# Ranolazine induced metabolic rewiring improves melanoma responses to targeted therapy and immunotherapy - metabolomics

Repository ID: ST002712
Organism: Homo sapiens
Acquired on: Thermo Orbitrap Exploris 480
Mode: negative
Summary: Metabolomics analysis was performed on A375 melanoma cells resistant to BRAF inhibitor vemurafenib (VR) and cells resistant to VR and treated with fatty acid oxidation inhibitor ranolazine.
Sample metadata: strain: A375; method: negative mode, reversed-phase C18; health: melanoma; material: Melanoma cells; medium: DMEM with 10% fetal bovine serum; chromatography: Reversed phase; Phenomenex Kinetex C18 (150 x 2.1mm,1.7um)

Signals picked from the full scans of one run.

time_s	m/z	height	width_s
1	83.025	1.9e6	1
6	83.025	2.0e6	5
8	83.025	2.0e6	3
10	83.025	1.8e6	2
10	83.025	1.9e6	2
12	83.025	1.9e6	1
13	83.025	1.8e6	1
14	83.025	2.0e6	2
16	83.025	2.0e6	2
16	116.929	7.7e5	4
17	83.025	1.8e6	2
20	83.025	1.8e6	1
21	83.025	2.0e6	2
25	83.025	1.9e6	4
26	83.025	1.9e6	1
29	83.025	1.9e6	6
32	320.062	2.3e6	4
32	302.052	9.2e5	4
32	157.123	7.4e5	6
33	579.027	1.3e6	4
33	374.943	9.2e5	2
33	482.961	3.3e6	5
33	284.911	2.2e6	2
33	352.968	7.4e5	3
34	338.989	9.6e6	4
34	402.995	3.9e6	4
34	96.970	3.1e6	1
34	461.010	1.9e6	3
34	370.979	1.7e6	4
34	426.022	1.4e6	5
34	368.999	9.5e5	4
34	481.977	7.4e5	4
34	275.017	2.5e7	5
34	606.074	6.8e6	5
34	78.959	5.5e6	2
34	133.014	2.8e6	2
34	302.534	2.7e6	4
34	551.042	1.1e6	3
34	282.953	9.9e5	3
34	442.017	8.0e5	4
34	565.048	1.2e6	4
34	521.983	7.8e5	5
35	505.989	3.0e6	6
35	146.046	2.4e6	1
35	276.021	1.7e6	5
35	166.975	1.0e6	3
35	436.966	8.6e5	2
35	75.009	7.3e5	5
35	134.943	6.9e5	1
36	146.046	7.2e6	1
36	372.994	3.6e6	3
36	96.970	8.5e7	1
36	184.986	1.6e7	5
36	78.959	1.3e7	2
36	134.895	2.2e6	4
36	115.004	7.7e5	3
36	136.892	7.5e5	4
36	133.014	1.5e7	2
36	174.041	4.1e6	3
36	282.963	2.4e6	3
36	166.975	1.7e6	2
36	111.009	1.3e6	3
36	173.009	7.2e5	4
36	191.020	2.8e7	3
36	259.022	3.0e6	4
36	356.999	1.7e6	3
37	96.970	1.4e8	1
37	266.968	2.0e6	3
37	326.989	2.0e6	3
37	273.038	1.2e6	3
37	586.854	9.7e5	2
37	78.959	1.8e7	1
37	390.900	4.8e6	2
37	488.877	1.7e6	2
37	289.033	8.9e5	4
37	147.049	8.2e5	2
37	292.923	2.4e7	2
37	193.035	7.7e5	2
37	96.970	2.2e8	2
37	194.947	8.6e7	2
37	176.936	5.4e7	3
37	132.030	5.2e6	2
37	168.991	2.6e6	3
37	158.925	2.0e6	2
37	196.951	1.4e6	2
37	128.035	7.5e5	2
38	96.970	1.8e8	2
38	78.959	2.7e7	1
38	134.943	1.8e7	2
38	146.046	1.6e7	2
38	229.012	6.8e6	3
38	293.028	3.2e6	2
38	244.023	1.8e6	2
38	196.895	1.6e6	4
38	227.401	1.4e6	4
38	171.006	1.3e6	3
38	195.051	1.6e8	2
38	132.946	5.0e7	2
38	216.928	1.2e7	1
38	314.905	7.7e6	1
38	94.925	5.7e6	1
38	198.918	5.1e6	1
38	129.019	1.4e6	2
38	308.099	8.0e5	1
38	105.019	7.7e5	1
38	110.985	7.2e5	2
38	154.928	2.1e7	1
38	212.887	1.0e7	1
38	156.925	7.7e6	1
38	214.884	7.1e6	1
38	202.079	2.7e6	5
38	332.846	1.8e6	1
38	136.918	1.4e6	1
38	227.398	1.3e6	2
38	390.804	8.3e5	1
38	204.004	8.0e5	1
38	392.801	7.5e5	1
39	92.928	8.5e7	1
39	150.887	8.4e6	1
39	270.845	4.0e6	1
39	272.843	3.8e6	1
39	154.881	3.0e6	1
39	163.840	1.7e6	1
39	165.837	1.7e6	1
39	162.842	1.1e6	1
39	412.739	7.0e5	1
39	268.801	2.4e7	1
39	270.798	1.6e7	1
39	266.804	1.5e7	1
39	210.842	7.5e6	1
39	208.845	5.5e6	1
39	444.674	5.4e6	1
39	272.795	4.5e6	1
39	212.839	3.4e6	1
39	234.869	2.0e6	1
39	236.866	1.6e6	1
39	352.783	1.3e6	1
39	294.824	1.2e6	1
39	292.828	1.2e6	1
39	470.697	1.2e6	1
39	410.742	1.2e6	1
39	350.786	1.0e6	1
39	292.845	3.3e6	1
39	290.848	2.2e6	1
39	232.890	1.6e6	1
39	234.887	1.2e6	1
39	94.924	7.9e5	1
39	116.972	1.8e7	1
39	127.001	1.4e7	1
39	102.957	1.1e7	1
39	104.954	3.1e6	2
39	306.077	3.1e6	1
39	338.937	3.0e6	1
39	420.940	2.3e6	1
39	324.922	2.1e6	1
39	340.934	2.0e6	1
39	316.890	1.9e6	1
39	256.934	1.8e6	1
39	326.919	1.4e6	1
39	382.880	1.3e6	1
39	164.957	1.3e6	2
39	258.913	1.1e6	1
39	310.906	9.0e5	1
39	244.898	8.2e5	1
39	244.915	7.8e5	1
39	480.896	7.7e5	1
40	362.982	5.4e6	2
40	280.979	4.6e6	2
40	112.986	4.5e6	1
40	348.966	4.1e6	2
40	430.969	3.1e6	3
40	266.963	3.0e6	2
40	526.988	2.4e6	3
40	406.925	1.8e6	1
40	178.973	1.8e6	4
40	364.979	1.7e6	2
40	282.958	1.6e6	4
40	334.950	1.4e6	2
40	198.976	1.4e6	1
40	422.937	1.3e6	1
40	408.922	1.0e6	1
40	488.928	1.0e6	1
40	584.947	9.2e5	1
40	75.009	8.4e5	3
40	252.947	8.3e5	1
40	570.931	8.2e5	1
40	87.009	7.9e5	2
40	184.960	7.0e5	1
40	181.072	7.1e6	1
40	444.985	3.7e6	3
40	179.056	2.3e6	1
40	89.024	2.1e6	2
40	512.972	1.9e6	3
40	142.020	1.8e6	2
40	594.975	1.5e6	3
40	217.048	1.3e6	1
40	608.991	1.3e6	4
40	416.954	1.2e6	2
40	446.982	1.1e6	3
40	498.957	1.0e6	2
40	260.976	9.8e5	3
40	364.961	9.6e5	4
40	350.945	8.3e5	3
40	580.960	7.4e5	3
40	215.033	4.1e6	1
40	83.025	1.9e6	6
40	217.030	1.3e6	1
40	676.978	8.4e5	4
40	690.994	7.5e5	4
41	662.102	9.3e5	1
41	223.020	1.0e7	3
41	243.062	4.6e6	1
41	198.075	3.3e6	1
41	212.090	3.0e6	1
41	130.087	2.9e6	1
41	267.074	2.6e6	1
41	245.078	1.4e6	1
41	135.031	1.4e6	1
41	215.093	1.2e6	1
41	362.081	8.4e5	1
41	444.084	7.9e5	1
41	280.078	7.7e5	1
41	151.026	7.6e5	1
41	312.095	7.4e5	1
41	376.097	7.2e5	1
41	294.094	7.1e5	1
41	127.001	2.9e7	2
41	112.986	5.0e6	6
41	263.097	1.6e6	2
41	326.111	1.2e6	1
41	194.989	1.0e6	9
41	157.123	8.5e5	9
41	134.047	7.3e5	1
42	141.017	7.3e7	3
42	440.998	3.9e6	5
42	276.992	3.7e6	8
42	344.979	8.9e5	6
42	590.989	8.2e5	4
42	358.995	4.9e6	8
42	523.001	3.5e6	4
42	701.023	3.5e6	4
42	181.072	2.5e6	3
42	649.010	1.4e6	4
42	634.994	1.2e6	4
42	426.982	1.0e6	5
42	716.997	8.8e5	3
42	127.001	2.6e7	1
42	373.010	1.4e7	8
42	469.029	1.4e7	5
42	291.007	1.3e7	8
42	223.020	1.1e7	6
42	455.014	1.0e7	5
42	551.032	1.0e7	4
42	537.017	8.1e6	4
42	619.020	5.4e6	4
42	209.004	4.8e6	9
42	605.004	2.6e6	4
42	687.007	1.8e6	4
42	567.006	1.7e6	4
42	320.997	1.1e6	7
42	388.985	1.1e6	5
42	508.985	9.9e5	5
42	797.041	9.7e5	3
43	305.023	2.2e7	8
43	387.026	2.0e7	7
43	633.036	5.9e6	4
43	715.039	3.2e6	4
43	485.003	1.7e6	4
43	552.991	1.5e6	4
43	470.988	1.3e6	6
43	731.013	9.6e5	3
43	141.017	7.4e7	4
43	127.001	2.7e7	1
43	783.026	1.1e6	3
43	403.000	1.6e6	7
44	142.020	3.3e6	8
44	724.984	9.4e5	6
44	806.987	9.4e5	5
45	181.009	1.8e6	3
46	413.003	1.6e6	6
46	739.000	8.0e5	6
46	574.994	1.8e6	5
46	509.022	1.4e6	5
46	642.981	1.3e6	5
46	656.997	1.2e6	6
47	141.017	5.4e7	3
47	127.001	2.2e7	4
47	345.016	3.4e6	6
47	427.019	2.5e6	5
47	492.991	1.6e6	6
47	560.978	1.5e6	6
47	546.962	7.1e5	6
47	331.000	2.1e6	8
47	410.987	1.8e6	7
47	495.006	1.0e6	6
47	113.022	7.5e5	6
48	99.006	3.5e6	5
48	181.009	3.1e6	9
48	263.013	2.5e6	7
48	478.975	1.2e6	7
48	248.997	1.1e6	8
48	396.972	1.2e6	8
49	328.984	1.4e6	8
49	141.017	2.7e7	3
50	246.981	1.8e6	11
50	83.025	2.6e6	11
50	166.994	1.1e6	13
50	84.991	1.0e6	18
50	157.123	7.7e5	27
50	127.001	1.0e7	1
51	127.001	9.4e6	2
51	232.966	1.2e6	12
51	314.969	1.0e6	11
51	286.974	7.1e5	10
53	141.017	1.5e7	4
53	127.001	8.0e6	3
54	204.971	1.0e6	10
57	127.001	5.3e6	3
58	141.017	9.9e6	5
59	83.025	1.9e6	2
59	112.986	1.6e6	2
59	116.929	6.9e5	3
61	83.025	1.9e6	1
61	83.025	2.0e6	2
61	181.009	7.1e5	1
62	127.001	4.2e6	2
63	141.017	7.4e6	5
65	83.025	2.1e6	7
66	127.001	3.7e6	2
66	112.986	1.5e6	1
67	112.986	1.4e6	9
72	83.025	1.9e6	1
73	127.001	2.4e6	2
74	83.025	1.9e6	4
75	116.929	6.9e5	7
75	83.025	2.0e6	4
76	141.017	3.5e6	2
78	127.001	2.1e6	3
78	83.025	1.9e6	1
79	116.929	7.6e5	4
80	141.017	3.5e6	6
80	127.001	2.1e6	2
81	83.025	2.0e6	5
81	112.986	9.0e5	8
84	83.025	2.1e6	4
84	127.001	1.8e6	2
85	83.025	1.8e6	2
85	127.001	1.6e6	2
85	116.929	8.1e5	7
86	83.025	2.0e6	2
88	127.001	1.4e6	2
88	83.025	1.8e6	1
90	83.025	2.0e6	1
90	83.025	1.9e6	3
91	234.976	8.1e5	18
91	112.986	7.4e5	9
94	141.017	2.1e6	5
96	83.025	2.0e6	5
96	141.017	1.8e6	2
97	116.929	7.4e5	2
99	83.025	2.1e6	4
103	141.017	1.4e6	2
105	116.929	9.4e5	8
105	157.123	7.7e5	1
106	203.083	2.1e6	1
107	261.134	7.8e5	1
107	273.134	7.0e5	4
108	353.049	8.4e5	2
108	157.087	7.6e5	2
108	224.919	1.2e6	1
108	226.916	8.7e5	1
108	221.082	1.0e6	2
108	215.129	8.4e5	2
109	239.078	1.3e7	1
109	83.025	2.5e6	8
109	116.929	1.8e6	4
109	221.122	1.5e6	1
109	248.080	1.3e6	2
109	257.140	1.0e6	2
110	185.118	8.3e5	3
110	171.103	2.8e6	3
110	175.080	8.7e5	4
110	89.024	7.2e5	21
110	299.045	2.0e6	4
110	331.140	1.3e6	3
110	525.665	8.0e5	2
111	127.001	1.9e6	8
111	317.124	1.4e6	2
111	329.161	7.4e5	3
111	271.119	7.2e5	3
111	239.078	2.0e7	2
111	83.025	2.6e6	2
111	141.017	2.1e6	9
111	286.083	9.8e5	6
111	221.121	3.2e6	2
111	157.123	9.9e5	6
111	287.080	7.9e5	5
112	112.986	2.3e6	7
112	299.099	6.3e6	6
112	239.078	2.0e7	3
